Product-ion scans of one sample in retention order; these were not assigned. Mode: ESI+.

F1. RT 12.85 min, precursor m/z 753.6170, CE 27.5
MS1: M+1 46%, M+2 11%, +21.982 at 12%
+++ >33%: 184.0739 | + <8%: 86.0966, 91.9486, 91.9545, 339.3012, 400.0304, 496.4601, 609.4993

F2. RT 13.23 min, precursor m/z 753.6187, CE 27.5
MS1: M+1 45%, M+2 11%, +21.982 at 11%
+++ >33%: 184.0740 | + <8%: 86.0968, 91.9480, 91.9531, 147.8101, 260.9240, 359.6715, 743.7043

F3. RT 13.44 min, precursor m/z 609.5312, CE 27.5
+++ >33%: 609.5351 | + <8%: 91.9507, 299.2584, 345.3286, 367.3110, 581.5883, 603.3466

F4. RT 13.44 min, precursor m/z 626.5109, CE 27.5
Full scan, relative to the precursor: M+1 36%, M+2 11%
+++ >33%: 53.9713, 73.7730, 89.3581, 91.9513, 94.4003, 277.8423

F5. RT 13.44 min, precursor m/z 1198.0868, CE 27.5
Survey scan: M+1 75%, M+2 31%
+++ >33%: 610.5416 | + <8%: 91.9511, 299.2596, 346.3335, 368.3177, 609.5333, 611.5444

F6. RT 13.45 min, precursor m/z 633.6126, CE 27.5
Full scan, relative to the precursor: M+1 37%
+++ >33%: 91.9488, 91.9537, 122.0714, 153.9781, 250.1080, 366.3603, 432.3463, 491.8878

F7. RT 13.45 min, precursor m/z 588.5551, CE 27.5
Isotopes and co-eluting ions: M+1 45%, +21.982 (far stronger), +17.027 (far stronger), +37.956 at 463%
+++ >33%: 69.0214, 91.9485, 91.9536, 292.7360, 299.2586, 346.3366

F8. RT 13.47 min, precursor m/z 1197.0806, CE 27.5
+++ >33%: 91.9498, 609.5352, 610.5432 | ++ 8-33%: 94.9266, 372.3477, 458.3745, 521.7622, 800.6826

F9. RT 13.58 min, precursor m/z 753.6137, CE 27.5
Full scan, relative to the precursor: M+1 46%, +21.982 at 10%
+++ >33%: 184.0739 | ++ 8-33%: 91.9505 | + <8%: 53.8917, 55.9069, 63.9992, 131.1530, 404.7655

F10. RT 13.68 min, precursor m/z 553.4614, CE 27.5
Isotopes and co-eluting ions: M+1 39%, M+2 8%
+++ >33%: 91.9508, 553.4606 | ++ 8-33%: 50.9506, 51.0315, 59.9343, 119.8662, 134.1390, 229.0923, 231.8910, 289.1913, 410.1704, 413.1325, 455.0425, 484.9581

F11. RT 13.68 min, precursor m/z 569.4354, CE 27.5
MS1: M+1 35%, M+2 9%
+++ >33%: 91.9491, 91.9546, 136.9814, 145.1585, 178.8119, 227.0270, 462.2676

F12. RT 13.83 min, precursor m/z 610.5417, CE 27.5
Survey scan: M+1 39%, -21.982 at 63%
+++ >33%: 610.5403 | ++ 8-33%: 91.9534, 149.0666, 266.1312, 406.8875

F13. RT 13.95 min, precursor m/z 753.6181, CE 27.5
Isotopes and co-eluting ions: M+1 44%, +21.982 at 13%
+++ >33%: 184.0741 | ++ 8-33%: 91.9508 | + <8%: 52.9952, 86.0966, 203.0205, 473.4771, 499.0584

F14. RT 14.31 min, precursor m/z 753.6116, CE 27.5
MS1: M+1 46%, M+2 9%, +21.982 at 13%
+++ >33%: 184.0741 | ++ 8-33%: 91.9531 | + <8%: 91.9480, 93.0873, 618.2191

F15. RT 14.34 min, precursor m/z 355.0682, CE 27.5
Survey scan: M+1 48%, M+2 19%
+++ >33%: 91.0576, 285.0108, 303.6960, 355.0702 | ++ 8-33%: 61.8884, 91.9517, 216.9165, 258.2395, 273.7077, 352.7842

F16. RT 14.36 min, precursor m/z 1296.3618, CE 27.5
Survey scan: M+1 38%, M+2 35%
+++ >33%: 91.9477, 91.9540, 359.0302 | ++ 8-33%: 303.0187, 335.3752, 343.8670, 351.7816, 355.0754, 571.0527, 592.6937, 1025.9756

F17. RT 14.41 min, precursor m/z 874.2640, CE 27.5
+++ >33%: 91.9475, 91.9537 | ++ 8-33%: 63.0461, 329.2436, 449.1340, 527.5891, 575.5933

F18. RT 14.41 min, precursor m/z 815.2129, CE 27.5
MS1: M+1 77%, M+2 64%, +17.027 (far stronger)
+++ >33%: 91.0577, 91.9502, 167.0555, 239.0964, 269.2660, 299.0633, 355.0713, 632.8634 | ++ 8-33%: 90.1212

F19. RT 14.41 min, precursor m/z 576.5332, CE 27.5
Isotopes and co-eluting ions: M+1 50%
+++ >33%: 91.9515, 266.0673, 453.0586 | ++ 8-33%: 59.9160, 135.0410

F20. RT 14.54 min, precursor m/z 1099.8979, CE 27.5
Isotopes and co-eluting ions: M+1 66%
+++ >33%: 83.8780, 91.9538, 105.9622, 248.9517, 664.4359, 1043.8093

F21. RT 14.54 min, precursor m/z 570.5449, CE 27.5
+++ >33%: 57.0703, 71.0858, 75.0234, 81.0701, 83.0860, 85.1014, 91.9527, 95.0862, 123.1172, 570.5516 | ++ 8-33%: 69.0703, 350.3483

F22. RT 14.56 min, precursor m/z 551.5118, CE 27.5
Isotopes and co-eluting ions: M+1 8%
+++ >33%: 57.0703, 62.9727, 71.0859, 81.0704, 89.9629, 91.9495, 91.9542, 95.0861, 190.0089, 395.7343, 499.0789, 551.5037

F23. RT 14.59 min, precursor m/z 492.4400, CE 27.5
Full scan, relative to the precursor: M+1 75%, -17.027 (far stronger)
+++ >33%: 91.9503, 149.0604 | ++ 8-33%: 51.8816, 60.0010, 74.3027, 82.6021, 85.5002

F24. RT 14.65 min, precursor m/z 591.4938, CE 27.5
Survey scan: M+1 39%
+++ >33%: 91.9527, 475.5825, 591.4926 | ++ 8-33%: 74.5848, 80.8307, 81.6064, 91.7239, 134.4655

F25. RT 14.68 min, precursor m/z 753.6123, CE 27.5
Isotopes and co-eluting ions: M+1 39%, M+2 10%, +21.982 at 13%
+++ >33%: 184.0740 | ++ 8-33%: 91.9516 | + <8%: 213.7906, 530.7769

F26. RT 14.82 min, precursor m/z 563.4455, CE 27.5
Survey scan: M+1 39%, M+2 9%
+++ >33%: 195.0998, 563.4446 | ++ 8-33%: 91.9501, 186.0574, 276.9146, 284.0223, 440.9561, 454.5099 | + <8%: 92.0462, 95.9413, 165.8679

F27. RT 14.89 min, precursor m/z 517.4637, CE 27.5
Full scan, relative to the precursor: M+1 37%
+++ >33%: 517.4632 | + <8%: 65.9861, 73.9342, 76.9158, 85.0444, 91.9540, 247.1702, 262.8853, 511.5834

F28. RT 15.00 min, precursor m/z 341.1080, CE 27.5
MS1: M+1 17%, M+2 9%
+++ >33%: 299.0626 | + <8%: 65.9039, 90.9456, 129.0628, 158.9874, 281.0522

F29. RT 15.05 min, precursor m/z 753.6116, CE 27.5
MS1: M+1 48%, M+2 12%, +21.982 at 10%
+++ >33%: 184.0739 | ++ 8-33%: 91.9507 | + <8%: 71.9575, 86.0968, 146.9228, 206.1129, 222.8408, 289.7906, 496.4788, 717.6478

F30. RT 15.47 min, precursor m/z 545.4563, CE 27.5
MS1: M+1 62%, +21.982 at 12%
+++ >33%: 545.4581 | + <8%: 57.0703, 85.0219, 91.9485, 91.9536, 158.9096, 219.1025, 293.1760

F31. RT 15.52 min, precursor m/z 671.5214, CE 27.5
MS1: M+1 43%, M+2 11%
+++ >33%: 671.5241 | ++ 8-33%: 91.9532, 529.3909, 567.4375, 585.4507, 615.4577 | + <8%: 64.8881, 81.9621, 91.9479, 202.2599, 258.9298, 393.9040, 559.4053, 584.1199, 592.6904

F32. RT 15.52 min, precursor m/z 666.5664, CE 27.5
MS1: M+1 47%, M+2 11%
+++ >33%: 91.9497, 130.9326, 403.4607 | ++ 8-33%: 98.8611, 98.9136, 137.0443, 320.9846, 344.1679, 600.1442

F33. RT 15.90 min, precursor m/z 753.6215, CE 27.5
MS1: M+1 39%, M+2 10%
+++ >33%: 184.0739 | ++ 8-33%: 91.9490, 91.9551 | + <8%: 136.1612, 140.0969, 149.0610, 205.1229, 219.1764, 255.8440, 540.1599, 626.6244, 669.6997

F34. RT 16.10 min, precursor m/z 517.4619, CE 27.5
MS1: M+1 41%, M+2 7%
+++ >33%: 517.4633 | ++ 8-33%: 91.9517 | + <8%: 50.9104, 57.0704, 93.0523, 149.0966, 205.1590, 247.1682

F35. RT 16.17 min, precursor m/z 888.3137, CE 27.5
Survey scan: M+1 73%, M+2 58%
+++ >33%: 91.9482, 91.9543, 153.8624, 223.7845, 607.8457

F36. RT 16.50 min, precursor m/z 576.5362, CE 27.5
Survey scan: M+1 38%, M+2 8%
+++ >33%: 55.2642, 57.7759, 58.5463, 73.3737, 78.2040, 79.9904, 86.8064, 91.9502, 173.7187 | ++ 8-33%: 51.2887

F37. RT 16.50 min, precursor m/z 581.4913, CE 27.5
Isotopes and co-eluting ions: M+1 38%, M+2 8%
+++ >33%: 581.4932 | ++ 8-33%: 91.9518 | + <8%: 51.0170, 52.9236, 72.9356, 263.7518, 359.8363

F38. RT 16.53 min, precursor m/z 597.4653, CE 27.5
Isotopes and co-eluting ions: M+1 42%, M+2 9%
+++ >33%: 91.9514 | ++ 8-33%: 78.0556, 85.0568, 248.8510, 465.5061

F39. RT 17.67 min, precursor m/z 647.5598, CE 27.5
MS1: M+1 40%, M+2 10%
+++ >33%: 647.5624 | ++ 8-33%: 91.9492, 91.9546 | + <8%: 56.0099, 118.1474, 147.1556, 253.8756, 273.1147, 451.7276, 463.0065

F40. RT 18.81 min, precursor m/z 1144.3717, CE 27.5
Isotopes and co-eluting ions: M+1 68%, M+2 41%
+++ >33%: 91.9484, 91.9546, 225.0449, 239.0955, 299.0641 | ++ 8-33%: 98.0740, 125.8417, 148.0285, 167.0561, 240.0941, 313.3867, 436.8153, 548.5685, 588.6090

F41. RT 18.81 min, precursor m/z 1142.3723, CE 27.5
+++ >33%: 91.9493, 167.0565, 225.0439, 239.0954, 299.0628 | ++ 8-33%: 87.9190, 389.6732, 392.8201, 490.3182, 558.5339, 562.7634, 595.3920, 905.4200

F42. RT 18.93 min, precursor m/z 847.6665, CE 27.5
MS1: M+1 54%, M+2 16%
+++ >33%: 91.9504, 675.5248, 770.8688 | ++ 8-33%: 70.0892, 86.9752, 126.0895, 283.2712, 342.1617

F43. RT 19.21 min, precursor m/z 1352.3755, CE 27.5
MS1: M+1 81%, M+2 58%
+++ >33%: 112.0365, 167.0549, 225.0453, 225.1244, 239.0959, 299.0631, 355.0706, 359.0297, 375.8113, 381.8711, 407.8189, 429.5210, 435.6873, 439.7935, 440.7786, 535.7966, 815.7579

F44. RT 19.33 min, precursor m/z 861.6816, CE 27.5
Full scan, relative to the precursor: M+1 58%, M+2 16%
+++ >33%: 91.9495, 516.3289, 631.4921, 689.5302 | ++ 8-33%: 350.1369, 496.5279

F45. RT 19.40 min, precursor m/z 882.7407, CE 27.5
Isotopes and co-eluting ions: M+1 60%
+++ >33%: 91.9484, 91.9544, 139.1703, 220.8370, 261.2091, 265.1796, 476.7416, 515.4282, 623.4636, 641.6677, 651.3257, 717.5675, 872.3720, 873.5234

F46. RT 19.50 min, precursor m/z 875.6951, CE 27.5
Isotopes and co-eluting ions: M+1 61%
+++ >33%: 91.9475, 91.9537, 296.3044, 377.2722, 419.3114, 671.2134, 770.9406, 829.9000

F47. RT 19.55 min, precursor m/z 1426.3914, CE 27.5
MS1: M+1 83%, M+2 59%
+++ >33%: 167.0560, 225.0440, 239.0963, 299.0631, 355.0715, 359.0311, 479.1320, 1276.8730 | ++ 8-33%: 360.0318

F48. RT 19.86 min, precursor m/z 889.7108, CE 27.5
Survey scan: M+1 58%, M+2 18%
+++ >33%: 91.9526 | ++ 8-33%: 66.9543, 96.8793, 196.8358, 405.7309, 437.4915, 655.5721, 874.0638

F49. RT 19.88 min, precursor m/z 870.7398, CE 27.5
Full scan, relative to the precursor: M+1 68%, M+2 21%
+++ >33%: 67.0545, 71.0859, 81.0701, 85.1013, 91.9491, 91.9551, 95.0860, 109.1017, 313.2764, 425.3284, 551.5025 | ++ 8-33%: 67.0023, 78.0666, 85.0653

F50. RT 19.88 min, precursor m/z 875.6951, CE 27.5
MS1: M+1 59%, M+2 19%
+++ >33%: 91.9520, 419.3151 | ++ 8-33%: 111.0963, 137.9605, 147.8564, 298.2391, 299.1462, 343.1642, 458.4387, 645.5031, 867.3401

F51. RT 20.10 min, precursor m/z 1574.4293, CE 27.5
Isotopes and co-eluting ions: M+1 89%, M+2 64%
+++ >33%: 167.0562, 205.7988, 239.0953, 285.0115, 299.0629, 355.2633, 421.8849, 976.1130, 985.9169 | ++ 8-33%: 119.3493

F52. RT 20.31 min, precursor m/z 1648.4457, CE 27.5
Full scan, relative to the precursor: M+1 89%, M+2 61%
+++ >33%: 162.1933, 184.6819, 226.9525, 239.0958, 245.3823, 256.2866, 285.0397, 294.2506, 302.5563

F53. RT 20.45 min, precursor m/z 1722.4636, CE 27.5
+++ >33%: 131.5683, 167.0557, 225.0437, 239.0952, 299.0636, 300.0597, 312.2908, 331.4265, 355.0710, 359.0312, 778.0220, 978.4960, 1016.5808 | ++ 8-33%: 122.0857, 122.4466, 123.3286, 130.8694

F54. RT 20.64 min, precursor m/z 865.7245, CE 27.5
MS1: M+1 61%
+++ >33%: 91.9533, 130.1269, 182.8445, 524.1701, 865.7170 | ++ 8-33%: 89.0224, 106.1319

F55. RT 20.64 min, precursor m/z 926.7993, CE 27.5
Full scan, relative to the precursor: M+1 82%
+++ >33%: 81.0700, 83.0859, 91.9534, 95.0860, 109.1014, 166.0528, 169.0183, 284.8986, 760.7864 | ++ 8-33%: 149.1263, 170.8844

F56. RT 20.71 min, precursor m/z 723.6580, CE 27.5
+++ >33%: 91.9503, 495.2638, 551.3336 | ++ 8-33%: 98.9349, 156.1525, 354.3560, 599.3173

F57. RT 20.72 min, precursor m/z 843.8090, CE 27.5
+++ >33%: 91.9498, 584.5631 | ++ 8-33%: 64.0855, 66.9354, 74.9708, 147.8831, 169.8536, 409.8417, 474.5490, 513.9775, 523.4731, 778.7621

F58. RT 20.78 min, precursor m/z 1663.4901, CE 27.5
+++ >33%: 115.5212, 126.7985, 131.3296, 134.4448, 191.7340, 205.1087, 418.1457, 740.7261, 798.0224, 931.5356, 1061.9371, 1170.9551

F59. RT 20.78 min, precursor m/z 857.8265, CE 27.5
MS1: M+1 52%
+++ >33%: 91.9527 | ++ 8-33%: 207.7901, 213.9440, 220.9605, 274.2958, 292.9422, 381.3772

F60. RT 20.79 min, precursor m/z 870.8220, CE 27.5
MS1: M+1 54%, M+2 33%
+++ >33%: 91.9527 | ++ 8-33%: 73.0444, 81.0063, 428.8199, 545.3135, 701.0239

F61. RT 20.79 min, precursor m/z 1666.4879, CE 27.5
+++ >33%: 834.7641, 835.7620, 853.7272, 854.7424 | ++ 8-33%: 122.0979, 124.0458, 124.8254, 128.8553, 168.0803, 193.8082, 209.6899, 230.2304, 245.9219, 246.1311, 248.8398, 290.8475, 461.3315, 676.9697, 954.0581, 1045.3813, 1208.1627

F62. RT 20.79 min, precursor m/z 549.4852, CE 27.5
+++ >33%: 57.0704, 67.0544, 69.0700, 71.0858, 75.0263, 81.0701, 83.0857, 85.1017, 91.9494, 91.9553, 93.0373, 95.0859, 97.1017, 109.1017, 121.1011, 135.1177, 139.9051, 212.2164, 549.4819 | ++ 8-33%: 113.9841, 114.8733

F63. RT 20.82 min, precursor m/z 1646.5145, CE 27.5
+++ >33%: 834.7563, 835.7598 | ++ 8-33%: 570.5491, 571.5518, 592.5309, 593.5341 | + <8%: 225.2210, 272.2978, 523.4735, 524.4753, 545.4562, 546.4595, 833.7509, 836.7658

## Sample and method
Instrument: Thermo Q Exactive Orbitrap
Run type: blank
Data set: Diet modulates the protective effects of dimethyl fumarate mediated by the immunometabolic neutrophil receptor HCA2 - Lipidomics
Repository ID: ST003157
